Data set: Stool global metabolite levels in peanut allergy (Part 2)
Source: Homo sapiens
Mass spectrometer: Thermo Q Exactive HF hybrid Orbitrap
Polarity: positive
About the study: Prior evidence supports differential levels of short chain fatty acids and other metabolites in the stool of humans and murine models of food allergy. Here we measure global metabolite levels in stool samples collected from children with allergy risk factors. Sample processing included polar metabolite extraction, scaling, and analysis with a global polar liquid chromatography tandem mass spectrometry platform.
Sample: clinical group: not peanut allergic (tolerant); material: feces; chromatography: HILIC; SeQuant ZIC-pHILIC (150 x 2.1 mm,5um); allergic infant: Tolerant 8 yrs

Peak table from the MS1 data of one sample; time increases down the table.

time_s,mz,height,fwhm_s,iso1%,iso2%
689,266.1245,3.4e5,32,-,-
689,290.1357,2.2e5,37,-,-
689,192.0862,2.0e5,17,-,-
689,81.0535,1.7e5,30,-,-
689,172.0970,1.4e5,14,-,-
689,360.1516,1.3e5,16,-,-
690,227.0734,4.5e5,11,6,18
690,219.0977,4.2e5,12,-,-
690,218.0652,3.4e5,19,-,-
690,169.1339,2.5e5,29,-,-
690,140.0346,2.3e5,20,-,-
690,129.1026,2.2e5,16,-,-
690,101.0716,2.1e5,10,-,-
690,277.1406,2.1e5,25,-,-
690,164.0672,2.0e5,36,-,-
690,214.0701,1.8e5,17,-,-
690,256.0824,1.7e5,18,-,-
690,225.1831,1.5e5,17,-,-
690,267.0986,1.4e5,12,-,-
690,96.0450,1.4e5,20,-,-
692,196.0817,9.0e5,9,-,-
692,84.0814,5.8e5,13,-,-
692,198.0969,4.4e5,20,-,-
692,130.0865,4.2e5,20,-,-
692,218.0664,4.2e5,12,-,-
692,180.0871,4.1e5,22,-,-
692,144.9825,3.9e5,20,-,-
692,171.1132,3.8e5,29,-,-
692,153.0898,3.4e5,12,-,-
692,141.5819,3.3e5,14,-,-
692,171.1494,3.2e5,27,-,-
692,248.1139,1.8e5,8,-,-
692,123.0407,1.7e5,19,-,-
692,253.1167,1.5e5,17,-,-
692,253.1193,1.5e5,16,-,-
692,155.1545,1.4e5,6,-,-
693,166.0867,4.7e5,17,-,-
693,198.0978,4.1e5,19,-,-
693,290.1329,3.1e5,25,-,-
693,282.1570,2.5e5,18,-,-
693,277.1377,2.5e5,19,-,-
693,152.1284,2.4e5,40,-,-
695,148.0275,5.1e5,6,-,-
695,139.0183,3.2e5,23,-,-
695,282.1544,2.1e5,20,-,-
695,203.0533,2.0e5,4,-,-
695,146.9810,1.5e5,27,-,-
695,234.1093,1.4e5,16,-,-
696,184.1083,4.5e5,15,-,-
696,248.0573,3.1e5,17,-,-
696,225.1854,2.7e5,11,-,-
696,204.0983,2.2e5,25,-,-
696,156.0657,1.3e5,22,-,-
696,246.1076,1.3e5,15,-,-
698,175.1129,5.0e5,13,-,-
698,213.0991,3.0e5,13,-,-
698,258.1070,3.0e5,17,-,-
698,225.0617,2.9e5,16,-,-
698,248.0595,2.7e5,15,-,-
698,204.0977,2.4e5,16,-,-
698,90.0919,2.2e5,22,-,-
698,162.1126,1.9e5,22,-,-
698,234.1074,1.9e5,18,-,-
698,123.0409,1.8e5,10,-,-
698,192.0240,1.7e5,22,-,-
698,197.0532,1.4e5,11,-,-
700,274.1381,8.0e5,16,-,-
700,157.0611,7.4e5,11,-,-
700,176.0687,3.9e5,15,-,-
700,176.0920,3.5e5,41,-,-
700,258.1095,3.1e5,15,-,-
700,133.0612,3.0e5,11,-,-
700,110.0717,2.1e5,25,-,-
700,300.1422,1.6e5,18,-,-
700,141.0661,1.6e5,11,-,-
700,254.1505,1.6e5,6,-,-
700,173.0925,1.5e5,14,-,-
700,286.1754,1.3e5,8,-,-
701,274.1406,6.4e5,25,-,-
701,277.1207,3.2e5,20,-,-
701,133.0612,3.0e5,15,-,-
701,319.1990,2.3e5,13,-,-
701,225.0868,1.7e5,17,-,-
701,319.1955,1.7e5,20,-,-
701,248.1138,1.3e5,11,-,-
703,161.0923,7.0e5,14,-,-
703,291.1170,6.9e5,16,-,-
703,291.1196,5.4e5,16,-,-
703,266.1065,4.9e5,20,-,-
703,169.0976,4.0e5,19,-,-
703,158.0815,3.9e5,14,-,-
703,266.1041,3.4e5,18,-,-
703,91.0590,3.2e5,14,-,-
703,157.0973,3.0e5,8,-,-
703,289.1881,2.9e5,21,-,-
703,245.1140,2.7e5,13,-,-
703,130.0229,2.2e5,13,-,-
703,163.1331,2.1e5,44,-,-
703,178.0711,1.8e5,8,-,-
703,115.0871,1.7e5,14,-,-
703,301.1488,1.5e5,19,-,-
704,170.0427,6.4e5,18,-,-
704,147.6346,3.6e5,10,-,-
704,148.4885,3.4e5,16,-,-
704,289.1854,2.5e5,22,-,-
704,147.6665,2.2e5,12,-,-
704,176.0551,1.9e5,5,-,-
704,148.4561,1.8e5,11,-,-
704,177.0771,1.5e5,13,-,-
706,148.0904,2.8e5,8,-,-
706,280.1037,2.6e5,19,-,-
706,131.0344,2.2e5,13,-,-
706,148.0402,2.1e5,10,-,-
706,130.0773,2.1e5,16,-,-
706,257.1482,2.0e5,8,-,-
706,148.0824,1.8e5,16,-,-
706,148.0313,1.8e5,10,-,-
707,135.1020,5.8e5,28,-,-
707,118.1095,3.2e5,5,-,-
707,85.0289,2.7e5,10,-,-
707,206.1028,2.6e5,11,-,-
707,157.0976,2.4e5,6,-,-
707,256.1167,2.3e5,22,-,-
707,131.0337,2.3e5,13,-,-
707,295.1122,2.0e5,15,-,-
707,103.1234,1.6e5,5,-,-
707,173.0560,1.6e5,13,-,-
707,84.0310,1.3e5,13,-,-
709,435.1895,6.5e5,25,-,-
709,147.6330,4.4e5,13,-,-
709,280.1011,4.2e5,18,-,-
709,148.4899,3.4e5,9,-,-
709,245.1116,3.2e5,18,-,-
709,147.9960,2.5e5,16,-,-
709,157.0805,2.0e5,6,-,-
709,234.1332,1.7e5,20,-,-
709,257.1505,1.7e5,14,-,-
709,256.0804,1.6e5,15,-,-
709,211.1439,1.6e5,6,-,-
709,192.0250,1.4e5,16,-,-
709,219.1337,1.3e5,10,-,-
711,118.0638,7.2e5,8,-,-
711,176.0556,6.8e5,11,-,-
711,299.1586,5.6e5,18,22,-
711,101.0795,2.4e5,6,-,-
711,312.0804,2.2e5,12,-,-
711,269.1844,1.9e5,13,-,-
711,315.1538,1.5e5,20,-,-
711,288.1177,1.4e5,13,-,-
711,322.1526,1.4e5,17,-,-
711,213.0582,1.3e5,19,-,-
712,365.1031,3.0e5,31,-,-
712,330.1753,2.1e5,19,-,-
712,312.0838,2.0e5,13,-,-
712,148.1267,1.8e5,16,-,-
712,303.1754,1.8e5,13,-,-
714,69.0343,5.8e5,13,-,-
714,299.1611,5.6e5,17,22,-
714,258.1570,2.9e5,17,-,-
714,128.0709,2.0e5,14,-,-
714,308.1336,1.7e5,17,-,-
714,346.1600,1.7e5,20,-,-
714,294.1470,1.6e5,11,-,-
714,256.1188,1.6e5,19,-,-
714,203.1139,1.6e5,9,-,-
714,354.2828,1.5e5,18,-,-
714,315.1565,1.4e5,16,-,-
715,142.0501,2.7e5,12,-,-
715,123.0406,2.3e5,26,-,-
715,285.1206,2.2e5,20,-,-
715,118.1327,1.8e5,15,-,-
715,105.0682,1.8e5,10,-,-
715,142.0866,1.5e5,14,-,-
715,101.0421,1.5e5,14,-,-
715,196.0824,1.4e5,10,-,-
715,68.0503,1.4e5,6,-,-
715,303.1789,1.3e5,22,-,-
717,258.1546,3.2e5,17,-,-
717,329.1715,3.0e5,18,-,-
717,83.0498,1.9e5,11,-,-
717,166.0868,1.8e5,9,-,-
717,82.0658,1.5e5,5,-,-
717,91.0590,1.4e5,8,-,-
718,162.0764,6.8e5,22,-,-
718,119.0838,5.8e5,13,-,-
718,285.1176,2.9e5,24,-,-
718,176.0561,2.8e5,16,-,-
718,333.1859,1.9e5,16,-,-
718,149.0444,1.8e5,10,-,-
718,330.1786,1.5e5,9,-,-
719,180.1232,4.1e5,24,-,-
719,139.0557,2.5e5,13,-,-
719,117.7821,2.5e5,13,24,-
719,329.1753,2.3e5,8,-,-
721,101.0797,3.5e5,11,-,-
721,320.1466,2.0e5,16,-,-
721,269.1871,1.9e5,20,-,-
721,320.1435,1.7e5,20,-,-
721,74.0244,1.4e5,13,-,-
721,203.1147,1.3e5,11,-,-
722,230.1852,7.4e5,7,-,-
722,266.1245,4.0e5,24,20,-
722,365.1073,2.5e5,25,-,-
722,310.1111,2.0e5,14,-,-
722,436.1876,1.9e5,9,-,-
722,310.1147,1.7e5,16,-,-
722,355.0130,1.7e5,12,-,-
722,271.1298,1.6e5,19,-,-
722,178.0094,1.5e5,9,-,-
722,310.1743,1.3e5,13,-,-
723,260.1229,8.7e5,14,13,4
723,241.0827,6.7e5,11,9,-
723,150.0764,2.4e5,13,-,-
723,165.0885,1.9e5,17,-,-
723,277.1382,1.6e5,14,-,-
723,333.1894,1.5e5,13,-,-
723,271.1272,1.4e5,19,-,-
725,241.0806,7.0e5,16,8,-
725,266.1219,5.5e5,14,15,-
725,117.0667,2.0e5,16,-,-
725,252.0966,1.7e5,11,-,-
725,116.0347,1.6e5,11,-,-
725,128.0711,1.3e5,6,-,-
725,355.0089,1.3e5,12,-,-
726,79.0437,2.2e5,10,-,-
726,117.0663,1.8e5,15,-,-
726,176.1439,1.5e5,6,-,-
726,231.1889,1.3e5,14,-,-
728,135.1019,7.6e5,36,-,-
728,110.0575,7.4e5,12,-,-
728,268.1415,2.1e5,17,-,-
728,130.0868,1.5e5,16,-,-
728,220.0805,1.4e5,15,-,-
729,220.0823,1.4e5,13,-,-
731,164.0920,9.1e5,16,-,-
731,139.0182,3.7e5,39,-,-
731,206.1032,3.4e5,15,-,-
731,275.1700,1.6e5,20,-,-
731,370.1700,1.4e5,13,-,-
732,249.1088,9.0e5,19,13,-
732,176.0593,4.5e5,13,-,-
732,148.0971,4.3e5,7,-,-
732,133.0974,3.8e5,6,-,-
732,268.1387,2.8e5,13,-,-
734,176.1267,2.9e5,20,-,-
734,176.0182,2.7e5,17,-,-
734,212.1748,2.1e5,24,-,-
735,128.0823,2.3e5,11,-,-
735,242.1010,2.3e5,16,-,-
735,131.0820,2.1e5,8,-,-
735,175.5507,2.1e5,11,-,-
735,179.0697,2.1e5,16,-,-
735,176.6581,2.0e5,11,-,-
735,81.0535,1.8e5,29,-,-
735,163.1333,1.6e5,12,-,-
735,277.1687,1.6e5,11,-,-
735,214.0579,1.4e5,28,-,-
735,280.1400,1.4e5,14,-,-
737,249.1070,7.9e5,24,12,-
737,115.0870,3.9e5,17,-,-
737,159.0410,3.7e5,11,-,-
737,160.0739,3.6e5,16,-,-
737,242.1031,3.0e5,14,-,-
737,246.1072,2.6e5,17,-,-
737,176.0789,2.4e5,17,-,-
737,176.0757,2.2e5,8,-,-
737,175.5920,2.1e5,12,-,-
737,130.0981,1.9e5,13,-,-
737,176.6164,1.9e5,12,-,-
737,354.2035,1.4e5,10,-,-
738,114.0554,4.5e5,16,-,-
738,352.2000,4.4e5,14,25,31
738,158.0930,2.4e5,28,-,-
738,136.0972,2.4e5,24,-,-
738,141.0662,1.8e5,13,-,-
738,175.0722,1.7e5,15,-,-
740,175.5486,4.4e5,10,13,-
740,176.6602,3.5e5,12,-,-
740,200.1032,1.9e5,17,-,-
741,133.0976,5.9e5,12,-,-
741,245.1143,3.3e5,13,-,-
741,166.0868,2.8e5,49,-,-
741,205.0819,2.4e5,23,-,-
741,212.1764,2.1e5,39,-,-
741,201.1596,2.0e5,11,-,-
741,275.1594,1.7e5,26,-,-
741,269.1845,1.3e5,7,-,-
742,160.0970,5.8e5,18,-,-
742,360.1515,3.1e5,20,-,-
742,159.0393,2.8e5,9,-,-
742,163.1333,2.6e5,29,-,-
742,246.1095,2.5e5,20,-,-
742,102.1283,2.5e5,16,-,-
742,152.1284,2.2e5,18,-,-
742,150.0588,2.1e5,22,-,-
742,275.1342,1.9e5,15,-,-
742,180.1591,1.3e5,20,-,-
742,242.1249,1.3e5,10,-,-
744,197.0560,8.1e5,16,5,-
744,245.1119,2.6e5,16,-,-
744,192.0324,2.1e5,14,-,-
744,312.1762,1.6e5,11,-,-
744,140.0344,1.5e5,6,-,-
744,195.1486,1.4e5,10,-,-
744,305.1832,1.4e5,17,-,-
745,360.1479,3.7e5,41,-,-
745,304.1517,2.3e5,16,-,-
745,130.0503,2.0e5,10,-,-
745,195.1497,1.9e5,18,-,-
745,181.1332,1.8e5,11,-,-
745,247.1298,1.7e5,11,-,-
745,247.1277,1.6e5,15,-,-
745,214.0595,1.6e5,21,-,-
745,94.0292,1.4e5,7,-,-
747,272.1704,5.0e5,28,14,-
747,304.1486,2.2e5,17,-,-
747,97.9919,1.7e5,14,-,-
747,285.1455,1.6e5,8,-,-
747,180.0447,1.4e5,21,-,-
748,272.1726,4.4e5,31,16,-
748,247.1584,2.6e5,12,-,-
748,167.9893,2.6e5,13,-,-
748,171.1494,2.1e5,75,-,-
748,89.1079,1.4e5,12,-,-
750,232.1660,5.4e5,14,12,-
750,284.1703,3.7e5,13,-,-
750,163.0505,3.7e5,15,-,-
750,156.5929,3.5e5,14,15,-
750,170.1292,2.3e5,19,-,-
750,303.0838,1.4e5,8,-,-
751,190.0114,7.1e5,17,7,-
751,284.1728,2.9e5,18,-,-
751,181.1339,1.9e5,23,-,-
751,241.0830,1.6e5,19,-,-
751,214.0911,1.5e5,64,-,-
751,236.1828,1.4e5,14,-,-
751,285.1427,1.3e5,12,-,-
751,130.0503,1.3e5,7,-,-
752,176.1465,2.8e5,11,-,-
752,291.1171,2.7e5,17,-,-
752,140.0347,2.5e5,18,-,-
752,365.1036,2.1e5,42,24,-
752,94.0294,2.1e5,8,-,-
752,102.0556,1.3e5,37,-,-
752,142.5898,1.3e5,9,-,-
753,168.0692,2.3e5,7,-,-
753,291.1199,2.3e5,18,18,-
753,219.1524,2.0e5,13,-,-
753,167.9908,1.8e5,12,-,-
753,241.1192,1.6e5,15,-,-
756,365.1073,2.1e5,31,24,-
757,148.0972,3.9e5,19,-,-
757,370.1704,3.6e5,16,13,-
757,205.1016,3.3e5,15,20,-
757,267.1714,2.8e5,28,-,-
757,370.1737,2.7e5,20,17,-
757,94.0295,1.5e5,8,-,-
758,127.0687,7.5e5,13,8,-
758,187.1445,3.1e5,20,-,-
758,152.1286,3.1e5,72,-,-
758,316.1568,1.7e5,9,21,-
758,165.0884,1.4e5,30,-,-
758,212.1767,1.4e5,22,-,-
758,90.0919,1.4e5,11,-,-
758,319.1597,1.3e5,23,-,-
759,205.0824,4.5e5,13,-,-
759,148.0720,2.9e5,15,-,-
759,267.1691,2.5e5,27,14,-
759,182.0662,2.1e5,13,-,-
759,98.0607,2.1e5,14,-,-
759,130.0504,1.6e5,6,-,-
759,245.1678,1.5e5,29,-,-
761,160.1337,7.4e5,4,-,-
761,146.1181,3.3e5,5,-,-
761,175.0723,3.0e5,16,-,-
761,147.0770,2.4e5,8,-,-
761,130.0868,2.0e5,36,-,-
761,70.0660,1.8e5,9,-,-
761,231.0987,1.7e5,14,-,-
761,150.0588,1.5e5,60,-,-
761,319.1629,1.4e5,16,-,-
762,164.0745,1.3e5,12,-,-
763,246.1567,5.3e5,6,-,-
764,172.0721,7.5e5,14,6,-
764,303.1781,6.0e5,12,8,-
764,146.0277,1.4e5,10,-,-
766,169.0975,4.9e5,213,-,-
766,272.1364,3.2e5,12,-,-
766,235.0915,1.7e5,19,-,-
766,265.1309,1.5e5,16,18,18
767,162.0766,2.6e5,23,-,-
768,235.0935,2.2e5,16,-,-
768,272.1341,2.2e5,16,12,-
771,197.0981,8.9e5,13,-,-
771,180.0870,7.4e5,13,4,6
771,170.1655,7.2e5,40,-,-
771,173.1653,5.4e5,20,-,-
771,265.1764,3.7e5,13,7,-
771,74.0608,1.7e5,162,-,-
771,181.1340,1.7e5,35,-,-
